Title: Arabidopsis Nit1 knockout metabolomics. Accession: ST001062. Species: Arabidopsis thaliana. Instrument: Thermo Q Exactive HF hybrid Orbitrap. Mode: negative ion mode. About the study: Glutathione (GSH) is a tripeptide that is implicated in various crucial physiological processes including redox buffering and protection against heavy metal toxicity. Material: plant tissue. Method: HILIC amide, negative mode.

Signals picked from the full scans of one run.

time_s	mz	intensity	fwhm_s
519	262.0756	3.5e5	3
519	102.0743	3.5e5	4
519	119.0339	3.4e5	4
519	229.0353	3.2e5	8
519	129.0183	3.5e6	5
519	148.2243	1.2e6	3
519	143.9118	1.2e6	3
519	105.0737	1.0e6	2
519	148.0573	9.0e5	3
519	598.0954	7.6e5	2
519	103.0025	5.2e5	3
519	96.9684	4.5e5	3
519	100.0392	4.4e5	3
519	167.0341	4.3e5	4
519	245.9712	4.3e5	4
519	243.0276	4.8e5	3
520	383.1149	7.7e5	3
520	148.2268	5.9e5	2
520	129.0377	4.2e6	3
520	173.0561	4.2e6	2
520	301.0204	2.3e6	4
520	331.0555	1.9e6	3
520	154.9976	1.0e6	6
520	143.9139	9.3e5	3
520	132.9859	8.0e5	6
520	336.0397	5.8e5	1
520	142.9978	4.2e5	7
520	236.0597	4.0e5	2
520	145.5621	3.3e5	4
520	222.0698	3.1e5	5
520	105.0182	1.6e6	7
520	319.0311	1.1e6	2
520	71.0125	1.1e6	7
520	237.0188	1.1e6	4
520	99.0076	8.6e5	2
520	337.0635	8.5e5	3
520	75.0074	7.4e5	4
520	353.0373	6.5e5	3
520	165.0334	6.4e5	6
520	316.0678	6.0e5	2
520	286.9741	4.4e5	4
520	183.9701	3.2e5	2
520	182.9763	3.0e5	1
521	114.0549	6.4e5	2
523	227.1148	1.3e6	2
523	343.1238	9.6e5	2
523	219.0984	6.5e5	2
523	371.1666	5.5e5	2
523	217.0827	4.7e5	2
523	165.0473	3.8e5	2
523	232.9317	3.1e5	10
523	175.0846	2.9e5	2
523	275.0413	3.7e6	4
523	248.0777	3.3e6	2
523	129.0183	3.3e6	4
523	134.0166	3.0e6	4
523	87.0075	2.6e6	4
523	193.0349	2.3e6	4
523	146.0137	1.8e6	3
523	175.0241	1.8e6	9
523	158.0451	1.7e6	3
523	163.0240	1.6e6	4
523	283.0495	1.5e6	3
523	321.1418	1.3e6	2
523	96.0443	1.2e6	5
523	234.0255	1.0e6	3
523	209.0123	9.8e5	2
523	280.1040	9.3e5	5
523	111.0076	8.0e5	9
523	325.1144	7.5e5	6
523	118.9975	7.1e5	4
523	194.0487	7.1e5	3
523	161.0083	6.5e5	3
523	85.0282	6.5e5	4
523	218.0668	5.8e5	7
523	209.0299	5.8e5	4
523	311.1101	5.6e5	3
523	132.0292	5.5e5	3
523	88.9868	5.3e5	11
523	165.0311	4.8e5	3
523	165.0797	4.6e5	4
523	165.0019	4.2e5	6
523	261.0255	4.0e5	3
523	211.0243	3.9e5	2
523	190.0352	3.8e5	4
523	223.0282	3.8e5	2
523	307.0311	3.7e5	5
523	142.9977	3.5e5	4
523	100.9324	3.4e5	3
523	325.0569	3.1e5	2
523	230.0669	3.0e5	3
523	222.0700	2.9e5	4
523	98.0236	2.9e5	5
523	205.0350	2.9e5	5
523	354.1523	2.8e5	2
523	236.0776	2.8e5	4
523	202.0353	2.4e6	6
523	242.0518	1.8e6	4
523	215.0324	1.4e6	4
523	516.2052	1.4e6	2
523	167.0437	8.9e5	4
523	188.0558	7.9e5	4
523	223.0458	7.3e5	4
523	219.0508	5.3e5	4
523	133.0190	5.0e5	4
523	218.0303	4.5e5	2
523	165.0477	4.4e5	4
523	232.0462	3.8e5	4
523	234.0619	3.3e5	4
523	142.0137	3.2e5	4
523	291.0363	3.1e5	4
523	339.0725	3.0e5	2
524	267.0725	2.9e6	2
524	91.0025	1.9e6	3
524	161.0448	6.7e5	6
524	145.0134	5.1e5	5
524	489.1663	5.0e5	3
524	389.1449	4.3e5	2
524	604.1743	8.4e5	4
524	162.0765	4.0e5	3
524	217.0296	2.9e5	4
525	556.1657	1.1e6	3
525	112.9845	4.9e5	7
525	117.0182	8.2e5	4
525	477.1132	5.7e5	2
525	133.0176	5.5e5	5
525	579.1791	4.9e5	3
525	231.0234	4.8e5	4
525	299.0263	3.7e5	2
525	214.9865	3.6e5	2
525	500.1264	3.6e5	3
526	403.1097	3.6e5	5
526	433.1204	3.1e5	4
526	525.1221	3.0e5	6
527	278.0884	4.7e5	7
527	254.0155	3.4e5	6
527	91.0025	2.2e6	5
528	219.0984	5.9e5	3
528	124.9829	2.9e6	2
528	269.0881	2.2e6	3
528	267.0725	2.2e6	3
528	435.1360	7.9e5	2
528	165.0001	6.1e5	2
529	341.1093	6.3e5	5
529	118.0498	5.5e5	12
529	101.0232	9.6e5	8
530	113.0233	2.8e5	5
530	171.0057	3.1e6	4
530	163.0605	2.4e6	5
530	104.0342	2.3e6	4
530	239.0772	1.6e6	10
530	105.0182	1.1e6	5
530	133.0496	6.0e5	5
530	119.0339	3.9e5	5
531	129.0183	1.4e6	3
531	224.0774	1.1e6	3
531	112.9845	7.7e5	11
531	100.0392	4.4e5	3
531	160.0607	3.5e5	3
531	124.9830	3.9e6	4
531	255.1060	2.8e6	5
531	224.0676	4.0e5	3
531	195.0397	3.7e5	3
531	288.1205	3.5e5	3
531	175.0716	3.0e5	2
532	146.9650	1.5e6	6
532	228.0360	1.1e6	4
532	507.1572	9.5e5	3
532	358.1584	9.0e5	4
532	201.1353	7.8e5	3
532	250.0182	7.2e5	6
532	475.1310	4.6e5	3
532	537.1682	4.0e5	3
532	579.1790	3.9e5	3
532	331.0886	3.5e5	4
532	212.0409	2.8e5	3
533	346.0561	1.9e6	4
534	254.0155	4.6e5	4
534	280.0289	4.3e5	6
535	317.0550	2.8e6	2
535	406.1208	1.2e6	2
535	217.9915	4.2e5	6
535	134.0166	1.4e6	14
535	299.1000	5.3e5	2
535	343.1249	3.9e5	3
535	389.1306	2.8e5	3
536	217.0827	2.1e6	3
536	129.0183	4.8e5	2
536	243.0181	1.3e6	3
536	469.0896	7.1e5	2
536	330.0682	5.8e5	3
536	328.0589	2.7e5	3
537	177.0399	5.7e5	13
537	474.0595	4.9e5	2
537	187.9413	3.4e5	14
537	78.9578	1.4e6	2
538	249.0552	4.4e5	3
538	363.0336	3.6e5	5
538	133.0163	3.4e5	5
539	91.0025	2.1e6	3
539	229.0117	3.4e5	7
539	323.0289	1.6e6	4
540	374.9974	3.2e5	5
541	128.0343	2.4e6	16
541	231.9316	1.2e6	14
541	410.0611	8.4e5	3
541	566.1149	4.3e5	3
541	224.0675	1.7e6	3
541	113.0345	9.7e5	3
541	60.5192	3.8e5	3
541	243.0753	3.4e5	3
542	507.1457	1.1e6	3
542	438.1369	7.1e5	4
542	264.0605	5.6e5	4
542	241.0466	5.5e5	12
542	472.0821	2.9e5	4
542	480.1477	2.9e5	3
542	550.2011	2.8e5	4
542	164.0710	3.8e5	4
542	403.1099	2.8e5	8
543	276.0727	7.8e5	3
543	370.1107	3.2e5	3
543	391.1099	1.2e6	3
543	433.1203	5.4e5	9
543	225.0039	4.2e5	13
543	361.0994	3.9e5	10
543	369.0847	2.9e5	4
543	163.0241	9.1e5	12
543	217.0077	4.6e5	2
543	201.0401	3.6e5	7
543	302.1361	3.3e5	3
543	307.0311	3.3e5	11
544	251.0410	1.8e6	12
544	193.0349	1.4e6	12
544	75.0074	8.8e5	12
544	195.0418	5.1e5	2
544	203.0670	5.0e5	8
544	259.0575	3.8e5	5
544	117.0182	2.8e5	7
544	273.0256	2.7e5	8
544	134.0417	1.5e6	2
544	415.0555	1.1e6	3
544	385.0450	1.1e6	3
544	301.0204	7.5e5	4
544	202.0353	7.4e5	5
544	220.0461	6.1e5	4
544	89.0232	5.9e5	7
544	290.0689	5.3e5	3
544	118.9975	5.0e5	7
544	353.0367	5.0e5	11
544	403.0552	3.9e5	3
544	427.0188	3.7e5	3
544	474.1471	3.3e5	4
545	91.0025	2.1e6	6
545	91.0580	1.6e6	3
545	71.0125	8.5e5	5
545	114.0186	2.3e6	3
545	133.0264	1.3e6	3
545	275.0413	1.2e6	6
545	111.0076	6.7e5	7
545	149.0081	5.3e5	5
545	335.0260	4.1e5	11
545	88.9868	3.8e5	5
545	133.9021	3.8e5	3
545	130.1952	3.6e5	3
545	355.0342	3.1e5	3
546	307.1151	2.7e6	5
546	287.0500	2.4e6	4
546	147.0290	2.0e6	5
546	271.0497	1.7e6	4
546	149.0446	1.3e6	6
546	129.0184	8.8e5	6
546	235.0459	8.3e5	6
546	223.0458	7.9e5	5
546	319.0310	7.4e5	5
546	175.0241	7.2e5	5
546	105.0182	7.1e5	7
546	278.0520	6.6e5	4
546	191.0556	6.4e5	13
546	303.0240	6.0e5	3
546	293.0994	4.4e5	5
546	232.0462	4.2e5	9
546	272.9926	4.0e5	4
546	233.0303	2.9e5	5
546	165.0787	2.9e5	8
546	209.0300	3.9e5	5
546	387.0575	3.2e5	3
547	218.0125	4.7e5	4
547	315.0968	7.6e5	3
547	245.0546	5.9e5	2
547	89.0232	4.8e5	2
547	217.0075	3.8e5	2
548	187.1195	1.7e6	2
548	313.0447	1.6e6	3
548	262.0571	8.8e5	2
548	294.0471	7.7e5	6
548	111.0076	6.9e5	2
548	369.0848	3.6e5	2
548	168.0424	3.5e6	3
548	78.9577	1.8e6	1
548	250.0934	5.2e5	2
548	91.0025	2.0e6	1
548	230.0070	1.1e6	4
548	411.0217	6.8e5	2
548	297.0829	5.2e5	3
548	362.0372	5.1e5	10
548	439.0866	3.9e5	2
549	233.1507	1.4e6	3
550	280.0359	2.0e6	5
550	158.9246	1.6e6	5
550	378.0131	6.7e5	6
550	285.1225	4.5e5	2
550	274.1049	4.5e5	3
550	573.9673	4.5e5	10
550	405.0921	3.6e5	4
550	481.0764	3.5e5	2
550	164.9562	2.7e5	11
550	390.9009	1.1e6	5
551	142.9742	8.1e5	5
551	73.2306	2.8e5	5
551	80.9620	2.8e5	4
551	182.0123	4.1e6	2
551	91.0025	2.0e6	3
551	172.0608	1.6e6	3
551	475.9900	1.4e6	10
551	216.9281	4.3e5	13
551	414.8462	3.8e5	3
551	488.8779	3.2e5	6
552	513.1232	1.2e6	3
552	461.1521	7.1e5	3
552	194.9980	5.7e5	4
552	140.0108	5.3e5	12
552	254.0705	5.1e5	3
552	352.0475	3.2e5	2
553	473.1516	9.1e5	3
553	301.0205	8.3e5	10
553	412.8829	7.1e5	9
553	391.0765	2.9e5	9
554	174.9371	4.2e5	3
554	137.0331	3.0e5	3
555	75.0075	2.8e5	13
555	159.9645	7.2e5	5
555	194.9939	3.4e5	4
555	154.0610	3.3e5	1
556	308.0991	9.5e5	8
556	314.9058	8.9e5	9
556	96.9592	1.1e6	2
556	406.0763	4.9e5	7
557	319.0310	4.5e5	13
557	263.0176	4.2e5	9
557	196.8944	3.8e5	10
557	96.9648	3.5e5	4
557	128.0343	2.1e6	23
557	293.0451	1.5e6	3
557	300.0493	1.2e6	6
557	398.0263	8.6e5	5
557	263.0411	4.7e5	3
557	273.0256	4.4e5	7
557	293.0286	3.8e5	6
558	276.9886	1.5e6	3
558	252.0392	8.8e5	4
558	203.0669	3.3e5	3
559	91.0025	2.1e6	13
559	275.0890	3.6e5	3
560	154.9742	2.0e6	4
561	187.9413	2.9e5	7
562	341.1092	4.3e6	3
562	231.9316	9.9e5	6
562	537.0636	8.7e5	2
562	235.0459	6.9e5	8
562	204.9987	5.5e5	7
562	225.0039	4.0e5	7
562	111.0076	3.7e5	6
562	87.0075	3.6e5	19
562	241.0466	3.3e5	7
562	209.0299	3.0e5	7
562	223.0458	6.4e5	5
563	254.0156	3.1e5	4
563	404.1050	4.3e6	4
563	154.9977	8.8e5	2
563	507.1571	4.3e5	2
563	474.1472	3.6e5	3
564	619.3058	7.3e5	4
564	88.0392	7.3e5	4
564	496.1793	6.6e5	2
564	282.0657	3.6e5	2
564	217.0576	3.4e5	2
564	515.2214	3.3e5	2
564	149.0446	2.8e6	4
564	179.0554	2.5e6	4
564	521.3283	2.3e6	3
564	174.1007	2.2e6	3
564	156.0770	1.8e6	3
564	271.0816	1.7e6	3
564	209.0664	1.4e6	4
564	236.0999	1.3e6	3
564	567.3342	1.1e6	3
564	135.0480	1.1e6	2
564	584.3246	1.1e6	3
564	393.2221	1.0e6	3
